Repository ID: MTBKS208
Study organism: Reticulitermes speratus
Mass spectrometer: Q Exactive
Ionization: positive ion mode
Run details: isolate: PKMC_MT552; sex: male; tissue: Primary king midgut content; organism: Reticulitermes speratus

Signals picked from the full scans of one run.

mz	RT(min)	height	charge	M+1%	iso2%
304.305	36.58	2.4e4	-	-	-
350.326	36.58	2.3e4	-	-	-
225.149	36.58	2.1e4	-	-	-
224.956	36.58	2.0e4	-	-	-
739.620	36.60	7.8e4	1	44	-
867.597	36.60	5.2e4	-	-	-
760.549	36.60	4.2e4	-	-	-
290.913	36.60	2.7e4	-	-	-
254.881	36.60	2.2e4	-	-	-
643.471	36.60	2.2e4	-	-	-
847.670	36.63	4.6e4	-	-	-
422.103	36.63	2.4e4	-	-	-
318.908	36.63	2.4e4	-	-	-
548.540	36.63	2.0e4	-	-	-
465.334	36.67	2.9e4	-	-	-
494.234	36.67	2.1e4	-	-	-
574.903	36.67	2.1e4	-	-	-
596.561	36.70	6.9e4	-	-	-
394.353	36.70	2.6e4	-	-	-
269.175	36.70	2.3e4	-	-	-
251.164	36.70	2.2e4	-	-	-
846.667	36.74	7.1e4	-	-	-
630.510	36.74	6.0e4	-	-	-
682.563	36.74	4.0e4	-	-	-
500.468	36.74	3.4e4	-	-	-
916.570	36.74	3.1e4	-	-	-
350.892	36.74	3.0e4	-	-	-
740.464	36.74	2.7e4	-	-	-
293.884	36.74	2.7e4	-	-	-
868.598	36.74	2.3e4	-	-	-
634.517	36.74	2.3e4	-	-	-
340.063	36.74	2.1e4	-	-	-
306.264	36.74	2.0e4	-	-	-
285.242	36.74	2.0e4	-	-	-
947.592	36.77	5.3e4	-	-	-
719.523	36.77	4.7e4	-	-	-
888.544	36.77	4.3e4	-	-	-
940.557	36.77	3.9e4	-	-	-
304.193	36.77	2.4e4	-	-	-
890.543	36.77	2.3e4	-	-	-
